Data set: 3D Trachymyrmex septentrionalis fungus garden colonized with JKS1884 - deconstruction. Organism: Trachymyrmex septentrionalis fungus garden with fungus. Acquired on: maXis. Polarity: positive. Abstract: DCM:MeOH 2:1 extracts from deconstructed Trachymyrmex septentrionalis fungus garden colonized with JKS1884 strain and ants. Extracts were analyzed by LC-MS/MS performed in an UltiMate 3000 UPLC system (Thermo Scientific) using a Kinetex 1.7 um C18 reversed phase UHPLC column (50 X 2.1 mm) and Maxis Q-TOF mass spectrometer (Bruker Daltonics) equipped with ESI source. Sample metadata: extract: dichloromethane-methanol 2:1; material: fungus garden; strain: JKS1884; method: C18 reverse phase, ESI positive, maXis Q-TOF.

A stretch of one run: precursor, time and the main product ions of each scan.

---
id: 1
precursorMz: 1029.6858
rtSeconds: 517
mz_array: [333.2033, 335.2160, 755.4706, 853.5057, 854.5135, 923.5836, 941.5975, 942.5981, 943.6013, 1029.6854]
intensity_array: [230, 326, 239, 340, 241, 238, 1000, 524, 214, 923]

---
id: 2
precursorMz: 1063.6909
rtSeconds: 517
mz_array: [589.3361, 601.3336, 603.3536, 615.3492, 641.3719, 889.5659, 891.5780, 947.6027, 1061.6827, 1063.6971]
intensity_array: [219, 213, 201, 212, 208, 217, 290, 210, 354, 1000]

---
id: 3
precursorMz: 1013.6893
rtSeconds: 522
mz_array: [564.6410, 741.4888, 765.4924, 837.5087, 853.5741, 907.5891, 925.6018, 926.6025, 1011.6733, 1013.6843]
intensity_array: [162, 235, 172, 256, 221, 187, 1000, 426, 175, 736]

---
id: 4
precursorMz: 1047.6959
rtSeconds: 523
mz_array: [589.3340, 617.3671, 629.3704, 711.4505, 785.4793, 787.5033, 875.5807, 957.6148, 1045.6843, 1047.6959]
intensity_array: [325, 287, 329, 290, 296, 346, 413, 300, 465, 1000]

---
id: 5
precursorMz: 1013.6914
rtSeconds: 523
mz_array: [629.3645, 701.4575, 741.4859, 781.4832, 837.5106, 853.5776, 907.5857, 925.6029, 926.6078, 1013.6894]
intensity_array: [242, 254, 295, 320, 181, 266, 198, 1000, 536, 921]

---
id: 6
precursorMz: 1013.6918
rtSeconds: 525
mz_array: [335.2162, 559.4481, 605.4588, 835.4913, 885.5776, 923.5851, 925.5962, 926.6062, 1011.6689, 1013.6885]
intensity_array: [314, 547, 348, 304, 329, 582, 619, 346, 414, 1000]

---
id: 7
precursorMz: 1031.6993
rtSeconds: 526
mz_array: [333.2035, 757.4878, 769.4866, 770.4971, 857.5743, 941.6025, 943.6129, 944.6165, 1029.6854, 1031.6982]
intensity_array: [215, 203, 362, 181, 343, 190, 863, 556, 425, 1000]

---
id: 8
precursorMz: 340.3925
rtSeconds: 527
mz_array: [96.0380, 102.0929, 113.0913, 116.1091, 163.1462, 184.0732, 283.2811, 338.2798, 338.3389, 340.3913]
intensity_array: [8, 24, 8, 15, 10, 8, 8, 13, 191, 1000]

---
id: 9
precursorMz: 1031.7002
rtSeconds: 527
mz_array: [335.2199, 629.3634, 769.4886, 813.4880, 857.5760, 943.6150, 944.6163, 945.6206, 1029.6917, 1031.6985]
intensity_array: [211, 206, 272, 147, 242, 818, 458, 172, 296, 1000]

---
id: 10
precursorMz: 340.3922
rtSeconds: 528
mz_array: [98.0630, 102.0939, 130.1217, 156.1384, 184.0797, 203.0151, 280.2930, 322.3458, 338.3398, 340.3911]
intensity_array: [14, 22, 16, 11, 11, 11, 17, 13, 349, 1000]

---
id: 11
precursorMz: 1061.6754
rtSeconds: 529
mz_array: [265.1426, 449.2494, 465.2482, 617.3655, 629.3598, 701.3882, 717.4471, 755.4765, 889.5601, 1061.6761]
intensity_array: [304, 309, 298, 652, 427, 297, 357, 399, 308, 1000]

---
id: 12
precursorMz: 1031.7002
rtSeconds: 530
mz_array: [589.3377, 629.3676, 741.4559, 755.4671, 783.5018, 813.4733, 901.5659, 943.6133, 944.6166, 1031.7034]
intensity_array: [255, 296, 343, 195, 220, 221, 213, 877, 479, 1000]

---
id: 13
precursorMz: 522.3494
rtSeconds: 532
mz_array: [267.1564, 267.2644, 270.3173, 296.3304, 310.1018, 313.2766, 328.3573, 457.3187, 477.3584, 520.5862]
intensity_array: [576, 643, 862, 652, 371, 438, 1000, 338, 328, 924]

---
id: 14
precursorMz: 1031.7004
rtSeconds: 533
mz_array: [589.3366, 617.3672, 629.3643, 741.4527, 743.4622, 769.4876, 903.5812, 904.5886, 1029.6913, 1031.6989]
intensity_array: [409, 266, 335, 383, 236, 377, 373, 243, 254, 1000]

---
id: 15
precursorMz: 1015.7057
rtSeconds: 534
mz_array: [536.6116, 537.6152, 701.4641, 855.6029, 885.5712, 925.5991, 927.6219, 928.6265, 1013.6893, 1015.7109]
intensity_array: [414, 184, 214, 182, 268, 236, 596, 197, 416, 1000]

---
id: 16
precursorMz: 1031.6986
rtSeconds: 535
mz_array: [335.2185, 617.3648, 669.4012, 729.4659, 757.4832, 825.5097, 941.5940, 942.5930, 1029.6786, 1031.7000]
intensity_array: [382, 454, 448, 324, 337, 350, 425, 307, 712, 1000]

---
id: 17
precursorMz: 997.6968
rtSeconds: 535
mz_array: [335.2182, 757.4893, 821.5203, 891.6011, 892.5998, 909.6057, 910.6125, 911.6114, 979.6806, 997.6937]
intensity_array: [243, 234, 245, 255, 189, 1000, 567, 203, 179, 641]

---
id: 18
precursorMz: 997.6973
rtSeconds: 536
mz_array: [335.2182, 727.4716, 757.4897, 796.5857, 821.5163, 891.5995, 909.6093, 910.6094, 911.6158, 997.6968]
intensity_array: [433, 245, 419, 238, 308, 289, 1000, 688, 245, 819]

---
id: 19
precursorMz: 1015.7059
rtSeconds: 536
mz_array: [536.6133, 537.6237, 701.4589, 741.4814, 885.5740, 887.5892, 925.6031, 926.6025, 1013.6915, 1015.7092]
intensity_array: [356, 209, 237, 273, 328, 260, 929, 447, 926, 1000]

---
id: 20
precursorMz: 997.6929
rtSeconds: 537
mz_array: [335.2173, 757.4843, 781.4865, 869.5777, 870.5880, 891.5993, 907.5901, 909.6086, 910.6108, 997.6970]
intensity_array: [413, 616, 428, 771, 450, 378, 355, 858, 668, 1000]

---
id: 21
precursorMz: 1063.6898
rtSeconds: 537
mz_array: [181.0491, 265.1427, 281.1315, 365.1525, 437.2468, 559.3302, 603.3542, 891.5812, 892.5769, 1063.6895]
intensity_array: [282, 305, 262, 359, 261, 275, 263, 296, 329, 1000]

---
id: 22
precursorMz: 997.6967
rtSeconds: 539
mz_array: [335.2160, 757.4847, 821.5178, 869.5756, 907.5941, 908.5972, 909.6115, 910.6132, 995.6838, 997.6926]
intensity_array: [545, 680, 415, 553, 683, 390, 1000, 624, 563, 992]

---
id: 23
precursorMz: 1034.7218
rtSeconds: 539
mz_array: [589.3325, 770.4938, 771.4904, 813.5842, 859.5970, 873.5986, 903.5811, 904.5789, 1031.7014, 1034.7196]
intensity_array: [199, 211, 175, 164, 168, 157, 294, 178, 367, 1000]

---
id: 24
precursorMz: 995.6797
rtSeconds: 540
mz_array: [335.2152, 725.4634, 757.4818, 781.4910, 821.5151, 869.5690, 907.5822, 908.5920, 909.6042, 995.6777]
intensity_array: [446, 428, 504, 529, 449, 644, 780, 501, 1000, 833]

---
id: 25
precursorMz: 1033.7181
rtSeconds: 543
mz_array: [617.3643, 629.3640, 729.4613, 741.4596, 743.4702, 873.6059, 903.5856, 904.5888, 1031.7040, 1033.7156]
intensity_array: [183, 187, 236, 288, 351, 193, 541, 323, 272, 1000]

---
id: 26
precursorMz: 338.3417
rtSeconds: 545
mz_array: [95.0860, 100.0782, 109.1024, 110.0977, 121.1011, 124.1172, 157.0891, 184.0752, 255.1824, 338.3422]
intensity_array: [87, 56, 91, 170, 96, 77, 65, 100, 84, 1000]

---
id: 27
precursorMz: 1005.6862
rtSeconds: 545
mz_array: [627.4503, 685.4662, 699.4830, 811.5645, 845.5773, 846.5775, 917.5925, 918.5917, 971.6812, 1005.6855]
intensity_array: [196, 165, 181, 220, 282, 179, 186, 136, 149, 1000]

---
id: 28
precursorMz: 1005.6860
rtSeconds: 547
mz_array: [501.3527, 661.4586, 685.4580, 699.4762, 811.5693, 843.5981, 845.5815, 846.5739, 859.5953, 1005.6861]
intensity_array: [190, 198, 202, 239, 261, 129, 372, 187, 182, 1000]

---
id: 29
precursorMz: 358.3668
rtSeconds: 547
mz_array: [100.1094, 123.0870, 129.1470, 282.3102, 283.3179, 284.3322, 285.3375, 355.4121, 356.3791, 356.4144]
intensity_array: [38, 37, 41, 376, 75, 1000, 189, 124, 78, 289]

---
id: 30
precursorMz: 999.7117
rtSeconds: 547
mz_array: [335.2177, 669.3969, 803.5091, 821.5189, 822.5239, 891.6013, 909.6108, 910.6144, 911.6230, 999.7166]
intensity_array: [304, 318, 307, 1000, 425, 480, 933, 462, 436, 315]

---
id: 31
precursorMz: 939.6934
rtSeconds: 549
mz_array: [109.1028, 149.1317, 173.1207, 227.1284, 261.2199, 277.2147, 293.2120, 399.3276, 505.3528, 627.4640]
intensity_array: [367, 381, 290, 367, 382, 1000, 359, 438, 319, 340]

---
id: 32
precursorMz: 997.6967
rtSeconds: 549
mz_array: [335.2175, 669.3994, 757.4877, 781.4854, 821.5170, 891.5967, 909.6085, 910.6143, 911.6206, 997.6945]
intensity_array: [519, 316, 449, 634, 535, 317, 1000, 473, 368, 557]

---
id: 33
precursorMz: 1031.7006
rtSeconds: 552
mz_array: [577.3331, 589.3591, 617.3633, 641.3655, 729.4546, 771.4991, 772.5038, 859.5915, 943.6056, 1031.6987]
intensity_array: [579, 355, 340, 411, 752, 1000, 396, 526, 365, 715]

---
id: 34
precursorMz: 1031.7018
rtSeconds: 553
mz_array: [577.3324, 629.3663, 641.3648, 729.4573, 730.4584, 731.4677, 771.5080, 772.5054, 859.5927, 1031.7004]
intensity_array: [596, 458, 457, 1000, 480, 406, 818, 537, 623, 595]

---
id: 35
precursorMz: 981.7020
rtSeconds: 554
mz_array: [711.4816, 741.4887, 742.4946, 805.5259, 875.6031, 876.6129, 893.6134, 894.6141, 895.6226, 981.7098]
intensity_array: [185, 411, 260, 423, 431, 179, 1000, 708, 171, 508]

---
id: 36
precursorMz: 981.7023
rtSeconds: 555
mz_array: [335.2179, 669.4699, 741.4990, 742.4960, 780.5822, 875.6024, 893.6144, 894.6156, 895.6231, 981.7015]
intensity_array: [324, 333, 418, 269, 274, 251, 1000, 698, 275, 537]

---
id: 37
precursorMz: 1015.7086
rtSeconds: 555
mz_array: [147.1181, 181.0454, 240.0595, 277.2131, 536.6262, 589.3659, 601.3782, 729.5008, 1013.6880, 1015.7073]
intensity_array: [327, 303, 279, 260, 268, 277, 284, 270, 271, 1000]

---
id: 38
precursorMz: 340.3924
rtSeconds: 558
mz_array: [97.1011, 98.0972, 102.0868, 166.0521, 174.0885, 184.0789, 210.2045, 296.3263, 322.3345, 340.3915]
intensity_array: [32, 32, 29, 30, 31, 36, 31, 31, 30, 1000]

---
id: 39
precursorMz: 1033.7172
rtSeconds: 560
mz_array: [109.1022, 181.0475, 281.1313, 405.2228, 633.3585, 687.4774, 688.4852, 731.4648, 917.6311, 1033.7124]
intensity_array: [282, 372, 382, 397, 299, 234, 287, 240, 289, 1000]

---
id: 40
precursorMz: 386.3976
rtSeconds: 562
mz_array: [282.3139, 283.3151, 284.3300, 285.3324, 296.3251, 300.3246, 301.3336, 368.3864, 369.3907]
intensity_array: [795, 145, 731, 160, 42, 1000, 85, 144, 46]

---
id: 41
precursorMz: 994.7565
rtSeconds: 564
mz_array: [149.1315, 175.1466, 335.2199, 491.3713, 573.3805, 605.3605, 781.4883, 783.4985, 871.5856, 911.6216]
intensity_array: [552, 505, 512, 586, 450, 484, 426, 1000, 680, 610]

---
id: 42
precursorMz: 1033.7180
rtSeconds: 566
mz_array: [589.3373, 601.3372, 713.4530, 731.4750, 732.4758, 733.4647, 734.4699, 861.6049, 862.6086, 1033.7151]
intensity_array: [88, 83, 73, 181, 95, 1000, 363, 246, 139, 204]

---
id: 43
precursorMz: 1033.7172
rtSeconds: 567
mz_array: [577.3401, 713.4596, 731.4718, 732.4747, 733.4666, 734.4668, 861.6034, 862.6096, 863.6057, 1033.7211]
intensity_array: [445, 177, 886, 383, 963, 364, 1000, 566, 186, 895]

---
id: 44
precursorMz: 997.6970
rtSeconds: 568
mz_array: [613.3404, 685.4647, 725.4946, 741.4565, 743.4689, 837.5827, 851.5911, 909.6086, 910.6127, 997.6948]
intensity_array: [433, 599, 538, 407, 652, 710, 461, 1000, 700, 959]

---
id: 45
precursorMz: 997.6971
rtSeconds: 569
mz_array: [685.4621, 725.4871, 739.5013, 743.4686, 837.5812, 851.6024, 869.5787, 909.6078, 910.6144, 997.6934]
intensity_array: [547, 697, 408, 375, 656, 496, 418, 820, 499, 1000]

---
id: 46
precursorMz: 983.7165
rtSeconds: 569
mz_array: [701.4584, 741.4987, 765.5035, 853.5807, 854.5871, 893.6086, 895.6278, 896.6343, 981.7021, 983.7183]
intensity_array: [278, 277, 328, 558, 318, 306, 1000, 656, 250, 785]

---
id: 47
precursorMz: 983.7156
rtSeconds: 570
mz_array: [701.4620, 702.4631, 741.4966, 853.5871, 854.5994, 893.6137, 894.6127, 895.6243, 896.6318, 983.7206]
intensity_array: [640, 411, 825, 851, 442, 876, 438, 791, 571, 1000]

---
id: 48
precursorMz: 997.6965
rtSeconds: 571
mz_array: [685.4766, 709.4672, 725.4924, 727.4956, 835.5759, 839.6003, 869.5767, 870.5753, 871.5931, 997.6957]
intensity_array: [327, 831, 366, 316, 469, 332, 1000, 391, 305, 932]

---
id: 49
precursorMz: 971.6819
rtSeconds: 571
mz_array: [701.5031, 725.4919, 795.5747, 811.6097, 813.5870, 814.5958, 827.6036, 885.6047, 939.6902, 971.6810]
intensity_array: [337, 651, 287, 293, 1000, 598, 290, 326, 308, 446]

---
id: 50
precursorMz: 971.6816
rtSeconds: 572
mz_array: [661.4699, 701.4991, 725.4986, 795.5813, 811.5714, 813.5891, 814.5886, 827.6008, 939.6926, 971.6901]
intensity_array: [343, 368, 500, 275, 308, 1000, 577, 344, 237, 355]

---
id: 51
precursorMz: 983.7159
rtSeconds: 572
mz_array: [701.4590, 711.4795, 741.4878, 853.5773, 855.5983, 893.6135, 894.6207, 895.6320, 981.7110, 983.7194]
intensity_array: [327, 362, 318, 329, 655, 1000, 731, 528, 455, 715]

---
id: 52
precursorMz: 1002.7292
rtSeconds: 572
mz_array: [661.4573, 671.4851, 673.4618, 687.4790, 727.4792, 745.4890, 799.5626, 833.5751, 834.5819, 913.6389]
intensity_array: [359, 182, 553, 285, 192, 277, 221, 1000, 278, 284]

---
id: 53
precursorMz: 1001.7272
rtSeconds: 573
mz_array: [673.4648, 687.4800, 727.4865, 745.4912, 799.5717, 833.5762, 834.5848, 913.6378, 914.6382, 1001.7310]
intensity_array: [764, 283, 208, 233, 261, 1000, 217, 659, 436, 461]

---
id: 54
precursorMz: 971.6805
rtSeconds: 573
mz_array: [207.1027, 501.3499, 629.4649, 661.4667, 701.4990, 811.5641, 813.5820, 814.5875, 885.6086, 971.6826]
intensity_array: [375, 411, 389, 441, 606, 376, 1000, 395, 465, 674]

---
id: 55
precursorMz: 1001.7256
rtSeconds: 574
mz_array: [181.0471, 253.0683, 281.1374, 353.1544, 365.2272, 673.4658, 833.5720, 913.6389, 914.6457, 1001.7263]
intensity_array: [318, 263, 317, 291, 261, 299, 372, 1000, 701, 811]

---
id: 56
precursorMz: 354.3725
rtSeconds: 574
mz_array: [97.1028, 163.0712, 336.3568, 338.3739, 354.3762]
intensity_array: [26, 20, 28, 46, 1000]

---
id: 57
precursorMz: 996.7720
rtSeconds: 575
mz_array: [149.1373, 177.1310, 261.2173, 353.1567, 491.3667, 597.4840, 629.3642, 711.4767, 783.5045, 913.6399]
intensity_array: [222, 223, 306, 239, 276, 264, 251, 232, 345, 1000]

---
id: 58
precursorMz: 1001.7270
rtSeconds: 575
mz_array: [629.3674, 673.4617, 699.4446, 717.4559, 783.5027, 784.5035, 871.5890, 913.6403, 914.6425, 1001.7287]
intensity_array: [384, 230, 253, 226, 408, 226, 283, 1000, 562, 510]

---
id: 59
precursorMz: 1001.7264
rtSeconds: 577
mz_array: [629.3672, 687.4803, 699.4427, 783.5016, 853.5804, 871.5878, 872.5966, 913.6387, 914.6376, 1001.7271]
intensity_array: [339, 548, 327, 484, 311, 615, 323, 897, 464, 1000]

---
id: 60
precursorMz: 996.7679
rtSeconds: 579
mz_array: [245.2244, 589.3315, 629.3642, 687.4816, 719.4659, 723.4460, 741.4572, 853.5806, 871.5906, 913.6331]
intensity_array: [441, 1000, 910, 744, 451, 504, 863, 569, 724, 540]

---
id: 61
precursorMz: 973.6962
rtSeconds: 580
mz_array: [333.2049, 627.4583, 684.4871, 701.4967, 713.4982, 755.5799, 851.5961, 885.6077, 886.6193, 973.6943]
intensity_array: [199, 207, 211, 239, 270, 234, 253, 1000, 610, 575]

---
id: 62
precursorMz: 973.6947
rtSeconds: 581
mz_array: [333.2026, 377.2661, 461.3589, 627.4589, 701.4966, 867.5932, 885.6073, 886.6105, 939.6801, 973.6940]
intensity_array: [262, 205, 217, 184, 234, 203, 1000, 567, 202, 548]

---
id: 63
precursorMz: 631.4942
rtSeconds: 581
mz_array: [418.2461, 419.2561, 474.3129, 475.3144, 476.3279, 530.3741, 531.3795, 532.3764, 586.4365, 587.4409]
intensity_array: [246, 60, 1000, 294, 48, 663, 170, 33, 316, 92]

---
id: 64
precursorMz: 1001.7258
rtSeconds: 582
mz_array: [589.3376, 613.3333, 741.4579, 743.4654, 744.4686, 871.5956, 873.6054, 874.6044, 999.7179, 1001.7227]
intensity_array: [396, 399, 374, 1000, 530, 496, 573, 355, 362, 828]

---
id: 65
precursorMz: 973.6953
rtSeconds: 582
mz_array: [335.2177, 461.3572, 627.4642, 683.4866, 701.4900, 755.5758, 885.6052, 886.6072, 940.6988, 973.6954]
intensity_array: [199, 191, 185, 179, 221, 216, 1000, 465, 159, 433]

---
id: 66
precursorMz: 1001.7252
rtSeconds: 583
mz_array: [589.3358, 727.5139, 743.4661, 744.4778, 839.5975, 871.5898, 873.6008, 911.6293, 999.7121, 1001.7309]
intensity_array: [382, 382, 1000, 445, 639, 407, 607, 457, 850, 654]

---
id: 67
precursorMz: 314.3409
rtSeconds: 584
mz_array: [156.1774, 226.2555, 228.2157, 240.2664, 254.2895, 268.3008, 282.3129, 283.3181, 312.3618, 314.3424]
intensity_array: [115, 204, 88, 99, 151, 198, 1000, 310, 133, 255]

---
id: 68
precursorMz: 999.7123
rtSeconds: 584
mz_array: [277.2138, 339.1834, 724.4914, 749.4907, 837.5840, 911.6378, 912.6196, 913.6265, 997.7589, 999.7087]
intensity_array: [211, 382, 237, 382, 222, 281, 217, 231, 384, 1000]

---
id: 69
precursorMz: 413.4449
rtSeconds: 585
mz_array: [124.1231, 185.1257, 240.2711, 283.3286, 284.3268, 368.3898, 369.3926, 370.3876, 410.4633, 411.4777]
intensity_array: [62, 58, 68, 98, 50, 1000, 149, 62, 269, 138]

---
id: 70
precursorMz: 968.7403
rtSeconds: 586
mz_array: [261.2195, 277.2164, 333.1976, 645.4546, 661.4639, 725.4942, 795.5775, 813.5853, 827.6055, 885.6048]
intensity_array: [309, 266, 323, 245, 526, 480, 282, 530, 272, 1000]

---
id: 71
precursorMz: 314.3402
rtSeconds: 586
mz_array: [114.1260, 128.1417, 142.1585, 170.1877, 184.2078, 226.2484, 240.2686, 282.3144, 283.3185, 314.3410]
intensity_array: [42, 33, 40, 40, 60, 128, 45, 1000, 173, 138]

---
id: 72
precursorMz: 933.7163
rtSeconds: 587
mz_array: [335.2165, 485.3549, 653.4706, 680.5009, 764.5851, 845.6249, 846.6207, 915.6978, 916.7156, 933.7194]
intensity_array: [578, 318, 248, 246, 262, 1000, 720, 557, 415, 608]

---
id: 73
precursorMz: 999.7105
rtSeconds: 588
mz_array: [335.2219, 687.4685, 727.5022, 751.5040, 839.5994, 840.6067, 841.6130, 911.6176, 912.6212, 999.7099]
intensity_array: [538, 610, 505, 473, 833, 458, 477, 1000, 592, 978]

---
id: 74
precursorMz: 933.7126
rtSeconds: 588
mz_array: [335.2190, 485.3605, 653.4779, 680.5070, 845.6246, 846.6287, 847.6309, 915.7071, 916.7070, 933.7137]
intensity_array: [346, 326, 237, 278, 1000, 611, 250, 513, 296, 782]

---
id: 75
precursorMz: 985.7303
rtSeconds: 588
mz_array: [703.4750, 725.4786, 743.5040, 853.5807, 855.5962, 895.6296, 896.6407, 897.6451, 983.7162, 985.7300]
intensity_array: [323, 340, 460, 424, 846, 400, 323, 472, 571, 1000]

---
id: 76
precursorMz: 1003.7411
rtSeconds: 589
mz_array: [181.0478, 265.1389, 281.1310, 353.1546, 453.2433, 575.3868, 577.3665, 673.4662, 687.4875, 1003.7388]
intensity_array: [309, 300, 367, 274, 352, 268, 260, 264, 250, 1000]

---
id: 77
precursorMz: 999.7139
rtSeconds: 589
mz_array: [181.0482, 265.1410, 325.2157, 353.1575, 671.4837, 711.4839, 727.5114, 853.6165, 871.5963, 999.7164]
intensity_array: [452, 442, 444, 635, 427, 434, 939, 492, 505, 1000]

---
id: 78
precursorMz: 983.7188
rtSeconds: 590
mz_array: [699.4414, 701.4626, 766.4958, 835.5674, 853.5789, 854.5861, 855.6030, 895.6257, 896.6230, 983.7131]
intensity_array: [337, 570, 333, 325, 723, 594, 486, 711, 456, 1000]

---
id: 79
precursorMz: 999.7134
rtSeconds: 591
mz_array: [503.3719, 687.4739, 701.4581, 711.4758, 712.4859, 839.6021, 871.5905, 872.5954, 873.6082, 999.6990]
intensity_array: [412, 515, 437, 875, 459, 450, 1000, 482, 783, 817]

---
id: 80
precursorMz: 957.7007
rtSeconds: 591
mz_array: [613.4805, 699.4722, 701.5035, 756.5949, 782.5172, 869.6103, 870.6140, 871.6174, 939.6840, 957.6998]
intensity_array: [185, 183, 181, 171, 162, 860, 533, 186, 211, 1000]

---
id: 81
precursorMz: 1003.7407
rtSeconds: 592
mz_array: [405.2217, 560.5014, 565.3304, 687.4766, 688.4781, 701.4586, 719.4683, 873.6044, 874.6047, 1003.7434]
intensity_array: [282, 128, 252, 398, 203, 212, 230, 586, 288, 1000]

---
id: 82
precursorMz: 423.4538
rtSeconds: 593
mz_array: [97.1017, 111.1187, 153.1465, 172.1747, 240.2748, 308.3370, 352.3477, 370.3631, 421.2137, 423.4570]
intensity_array: [470, 462, 455, 508, 447, 455, 560, 1000, 493, 546]

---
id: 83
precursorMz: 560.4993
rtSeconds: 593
mz_array: [161.0957, 220.1643, 258.1087, 284.3288, 312.3531, 340.4038, 382.4357, 521.3886, 560.5009]
intensity_array: [24, 30, 29, 62, 51, 23, 23, 28, 1000]

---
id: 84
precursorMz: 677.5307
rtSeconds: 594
mz_array: [184.0754, 207.0965, 263.1226, 341.3002, 356.3856, 547.3917, 548.4031, 549.3942, 659.5226, 677.5297]
intensity_array: [49, 103, 155, 60, 95, 1000, 293, 59, 47, 91]

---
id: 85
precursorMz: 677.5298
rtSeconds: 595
mz_array: [119.0878, 135.1168, 139.0443, 155.1059, 263.1197, 340.3947, 356.3852, 489.3524, 547.3945, 548.4003]
intensity_array: [92, 89, 107, 128, 156, 108, 352, 105, 1000, 222]

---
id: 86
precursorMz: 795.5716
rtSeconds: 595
mz_array: [157.1040, 184.0729, 207.0966, 208.1065, 317.2838, 333.2019, 367.2132, 451.3519, 452.3527, 635.4575]
intensity_array: [176, 471, 380, 263, 171, 510, 294, 1000, 225, 210]

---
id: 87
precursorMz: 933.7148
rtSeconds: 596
mz_array: [335.2155, 653.4788, 680.4978, 764.5907, 804.6224, 845.6262, 846.6260, 915.7093, 916.7120, 933.7169]
intensity_array: [209, 223, 204, 170, 315, 1000, 448, 280, 187, 478]

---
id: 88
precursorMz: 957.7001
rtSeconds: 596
mz_array: [645.4694, 661.4587, 725.4993, 795.5751, 797.5899, 813.5892, 867.5974, 869.6084, 870.6179, 957.6956]
intensity_array: [285, 390, 281, 325, 403, 500, 462, 960, 583, 1000]

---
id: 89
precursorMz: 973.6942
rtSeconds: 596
mz_array: [461.3576, 477.3553, 549.3719, 685.4661, 701.5010, 713.4988, 811.5840, 843.5645, 857.5945, 973.6923]
intensity_array: [589, 478, 527, 413, 480, 381, 381, 414, 406, 1000]

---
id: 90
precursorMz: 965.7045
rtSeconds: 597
mz_array: [335.2185, 651.4479, 653.4721, 725.4839, 836.6227, 875.5956, 877.6210, 878.6192, 947.7103, 965.7072]
intensity_array: [468, 256, 313, 251, 374, 296, 879, 294, 288, 1000]

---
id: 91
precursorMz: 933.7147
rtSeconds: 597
mz_array: [335.2163, 653.4789, 680.4999, 764.5923, 804.6263, 845.6252, 846.6312, 915.7020, 916.7089, 933.7164]
intensity_array: [318, 235, 251, 225, 287, 1000, 597, 495, 206, 568]

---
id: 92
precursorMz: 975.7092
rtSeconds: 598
mz_array: [240.0631, 377.2641, 449.2751, 461.3588, 592.6766, 701.4960, 755.5735, 787.5742, 973.6850, 975.7126]
intensity_array: [124, 264, 127, 156, 122, 122, 150, 168, 166, 1000]

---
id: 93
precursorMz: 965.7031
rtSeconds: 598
mz_array: [335.2198, 653.4858, 795.5634, 836.6119, 837.6035, 875.5925, 877.6174, 878.6121, 947.6844, 965.6992]
intensity_array: [544, 370, 278, 265, 409, 390, 946, 565, 421, 1000]

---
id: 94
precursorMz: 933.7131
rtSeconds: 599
mz_array: [335.2186, 653.4744, 680.4953, 764.5883, 845.6276, 846.6282, 847.6315, 915.7045, 916.7040, 933.7147]
intensity_array: [247, 254, 234, 221, 1000, 586, 202, 372, 240, 691]

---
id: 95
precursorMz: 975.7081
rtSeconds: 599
mz_array: [377.2650, 461.3544, 501.3500, 573.3726, 661.4653, 755.5820, 845.5723, 846.5768, 887.6118, 975.7133]
intensity_array: [175, 131, 161, 141, 244, 146, 231, 191, 121, 1000]

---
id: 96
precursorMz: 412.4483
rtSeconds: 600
mz_array: [240.2697, 282.3135, 283.3139, 284.3283, 300.2803, 300.3256, 301.3229, 310.3477, 312.3575, 410.4690]
intensity_array: [83, 1000, 117, 337, 106, 927, 144, 136, 117, 761]

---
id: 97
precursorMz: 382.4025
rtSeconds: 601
mz_array: [98.0980, 112.1148, 171.1411, 197.0788, 284.2386, 312.2928, 312.3302, 341.4066, 380.4220, 382.4041]
intensity_array: [25, 24, 25, 35, 27, 32, 48, 32, 131, 1000]

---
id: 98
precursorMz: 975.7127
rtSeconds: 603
mz_array: [461.3577, 645.4684, 661.4668, 675.4812, 801.5873, 815.6005, 816.6041, 829.6101, 845.5731, 975.7127]
intensity_array: [131, 165, 319, 121, 120, 347, 169, 123, 117, 1000]

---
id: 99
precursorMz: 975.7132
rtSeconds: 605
mz_array: [661.4669, 673.4683, 685.4661, 699.4807, 801.5858, 815.5994, 816.6050, 845.5769, 846.5806, 975.7134]
intensity_array: [268, 144, 223, 145, 172, 301, 140, 301, 208, 1000]

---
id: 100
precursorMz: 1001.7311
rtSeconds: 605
mz_array: [229.0808, 325.2107, 337.1770, 461.3611, 661.4659, 687.4853, 717.4884, 833.5833, 913.6407, 1001.7328]
intensity_array: [273, 587, 292, 286, 1000, 320, 355, 355, 328, 711]
